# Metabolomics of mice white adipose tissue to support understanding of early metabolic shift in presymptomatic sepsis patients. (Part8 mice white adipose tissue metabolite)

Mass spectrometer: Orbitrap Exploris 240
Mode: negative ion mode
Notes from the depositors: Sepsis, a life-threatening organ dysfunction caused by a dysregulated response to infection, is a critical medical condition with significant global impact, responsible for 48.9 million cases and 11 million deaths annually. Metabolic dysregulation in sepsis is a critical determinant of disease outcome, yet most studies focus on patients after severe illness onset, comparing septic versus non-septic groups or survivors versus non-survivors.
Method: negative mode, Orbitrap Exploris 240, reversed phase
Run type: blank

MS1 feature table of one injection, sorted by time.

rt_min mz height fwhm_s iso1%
6.71 230.843 9.3e4 73 -
6.71 410.812 2.5e4 23 -
6.71 495.791 2.5e4 18 -
6.74 165.933 3.0e4 36 -
6.75 121.029 7.2e4 5 -
6.75 318.798 6.1e4 86 -
6.75 141.868 5.8e4 93 -
6.75 331.907 4.3e4 6 -
6.75 247.902 2.7e4 10 -
6.75 237.855 2.4e4 16 -
6.76 193.857 4.4e4 55 -
6.77 123.878 1.1e5 86 -
6.77 214.867 7.9e4 56 -
6.77 122.894 7.2e4 104 -
6.77 207.012 6.5e4 4 -
6.77 121.904 5.7e4 5 -
6.77 191.860 4.5e4 58 -
6.77 279.866 4.5e4 34 -
6.77 114.918 4.4e4 48 -
6.77 271.835 3.7e4 10 -
6.77 180.905 3.5e4 63 -
6.77 106.944 3.2e4 51 -
6.77 281.863 3.1e4 64 -
6.77 365.885 2.9e4 9 -
6.77 145.923 2.8e4 23 -
6.77 232.840 2.5e4 21 -
6.78 133.907 1.1e5 97 -
6.78 159.897 9.1e4 61 -
6.78 269.877 4.6e4 28 -
6.78 187.889 2.5e4 28 -
6.78 679.705 2.5e4 49 -
6.78 273.881 2.4e4 39 -
6.79 178.880 7.9e4 85 -
6.79 262.858 3.2e4 49 -
6.79 176.906 2.9e4 14 -
6.79 480.774 2.3e4 19 -
6.80 240.872 8.5e4 42 -
6.80 556.720 4.7e4 78 -
6.80 227.879 2.5e4 27 -
6.82 205.883 3.7e4 27 -
6.82 476.831 2.7e4 18 -
6.82 280.869 2.3e4 25 -
6.83 252.916 9.5e4 103 -
6.83 271.064 5.3e4 3 -
6.84 367.013 5.6e4 3 -
6.84 219.951 4.8e4 43 -
6.84 274.960 2.9e4 65 -
6.85 236.979 9.0e4 5 -
6.85 484.834 2.3e4 11 -
6.86 311.943 1.1e5 3 -
6.86 357.948 1.1e5 3 -
6.86 291.885 1.0e5 2 -
6.86 337.891 8.2e4 3 -
6.86 328.995 7.2e4 2 -
6.86 329.953 6.3e4 3 -
6.86 178.904 3.6e4 26 -
6.86 302.912 3.2e4 28 -
6.87 210.884 4.9e4 37 -
6.87 181.853 2.7e4 8 -
6.88 210.867 7.1e4 70 -
6.88 410.812 2.9e4 19 -
6.88 472.761 2.6e4 71 -
6.91 357.128 8.3e4 3 -
6.91 243.135 7.2e4 4 -
6.91 204.897 4.9e4 53 -
6.92 417.852 2.6e4 45 -
6.94 226.892 8.2e4 46 -
6.94 171.947 2.8e4 4 -
6.94 222.902 2.7e4 30 -
6.95 690.694 3.6e4 56 -
6.95 218.868 2.9e4 10 -
6.95 210.879 2.5e4 4 -
6.95 474.760 2.4e4 35 -
6.95 466.748 2.4e4 77 -
6.96 223.901 8.6e4 8 -
6.96 384.176 5.2e4 3 -
6.97 554.720 7.9e4 56 -
6.97 477.779 3.5e4 10 -
6.97 188.888 3.0e4 23 -
6.98 523.775 4.7e4 16 -
6.98 261.864 3.5e4 48 -
6.98 747.692 3.1e4 7 -
6.98 302.874 2.8e4 81 -
6.98 481.793 2.4e4 10 -
6.99 245.887 7.6e4 41 -
6.99 171.066 6.1e4 3 -
6.99 394.903 4.5e4 11 -
6.99 174.951 2.5e4 57 -
7.01 92.920 8.1e4 66 -
7.01 163.040 2.8e4 3 -
7.01 241.083 2.8e4 16 -
7.01 622.761 2.7e4 15 -
7.01 145.935 2.5e4 11 -
7.02 250.884 5.0e4 31 -
7.02 289.895 4.8e4 17 -
7.02 209.923 4.3e4 5 -
7.02 159.893 3.2e4 11 -
7.02 184.890 2.7e4 64 -
7.03 180.989 1.2e5 4 -
7.03 155.897 5.1e4 82 -
7.03 270.971 5.0e4 18 -
7.03 216.864 4.7e4 48 -
7.03 126.905 2.9e4 40 -
7.03 305.871 2.8e4 7 -
7.03 128.035 2.6e4 126 -
7.03 134.914 2.6e4 82 -
7.03 251.938 2.5e4 10 -
7.04 321.872 3.4e4 81 -
7.04 175.910 2.9e4 27 -
7.04 191.843 2.8e4 13 -
7.04 121.913 2.5e4 63 -
7.04 616.768 2.4e4 8 -
7.05 334.036 7.3e4 3 -
7.05 150.876 7.3e4 67 -
7.05 324.007 6.2e4 3 -
7.05 212.882 4.4e4 10 -
7.05 394.817 3.1e4 42 -
7.05 172.909 3.0e4 11 -
7.05 105.017 2.5e4 40 -
7.06 151.884 7.0e4 56 -
7.06 343.893 2.7e4 5 -
7.06 235.934 2.4e4 15 -
7.07 182.989 7.5e4 8 -
7.07 220.896 6.8e4 54 -
7.07 136.984 3.5e4 55 -
7.07 212.864 3.5e4 27 -
7.07 321.841 2.7e4 7 -
7.08 285.080 5.8e4 3 -
7.08 524.775 4.2e4 59 -
7.08 514.325 4.0e4 3 -
7.08 624.707 3.8e4 33 -
7.08 131.071 3.4e4 59 -
7.09 230.986 9.7e4 3 -
7.09 223.901 6.9e4 6 -
7.09 310.857 5.4e4 33 -
7.09 121.905 4.1e4 5 -
7.09 166.051 2.6e4 27 -
7.09 237.855 2.5e4 21 -
7.09 237.873 2.4e4 7 -
7.11 261.134 8.5e4 3 -
7.11 266.896 2.6e4 38 -
7.12 102.957 4.3e4 25 -
7.12 342.854 2.5e4 5 -
7.12 111.020 2.4e4 34 -
7.13 257.906 3.7e4 25 -
7.13 505.801 3.5e4 78 -
7.13 175.961 3.4e4 26 -
7.13 172.909 2.5e4 9 -
7.14 256.867 4.0e4 46 -
7.14 172.894 3.4e4 44 -
7.14 165.933 3.2e4 12 -
7.14 100.953 2.9e4 17 -
7.14 213.015 2.8e4 3 -
7.14 320.833 2.7e4 15 -
7.15 339.807 5.1e4 35 -
7.15 205.014 3.8e4 29 -
7.15 261.900 3.0e4 44 -
7.15 247.902 2.5e4 22 -
7.15 153.912 2.5e4 8 -
7.16 324.835 4.9e4 64 -
7.16 180.879 3.2e4 88 -
7.16 271.874 3.2e4 13 -
7.16 159.893 2.9e4 5 -
7.16 314.848 2.6e4 6 -
7.17 206.855 5.7e4 28 -
7.17 222.985 2.7e4 8 -
7.18 204.018 3.2e4 20 -
7.18 252.881 2.8e4 98 -
7.18 128.035 2.7e4 11 -
7.18 324.881 2.6e4 18 -
7.19 102.934 5.1e4 10 -
7.19 511.818 2.6e4 8 -
7.19 349.904 2.4e4 9 -
7.19 606.735 2.4e4 9 -
7.20 170.910 3.9e4 31 -
7.20 179.903 2.9e4 99 -
7.22 280.869 2.6e4 19 -
7.22 410.812 2.4e4 4 -
7.23 152.978 4.3e4 75 -
7.23 212.921 2.8e4 17 -
7.23 484.834 2.4e4 6 -
7.24 211.098 1.0e5 4 -
7.24 592.763 2.6e4 9 -
7.24 679.705 2.4e4 11 -
7.25 294.982 6.3e4 3 -
7.25 616.769 2.5e4 9 -
7.25 324.908 2.4e4 9 -
7.26 247.963 8.8e4 3 -
7.26 343.941 6.7e4 3 -
7.26 127.942 3.0e4 7 -
7.26 200.859 2.9e4 5 -
7.26 83.931 2.5e4 8 -
7.27 307.968 1.0e5 3 -
7.27 297.939 8.0e4 3 -
7.27 353.970 7.6e4 3 -
7.27 377.951 7.6e4 3 -
7.27 312.912 6.5e4 3 -
7.27 265.974 6.4e4 3 -
7.27 410.896 5.0e4 3 -
7.27 359.946 2.8e4 4 -
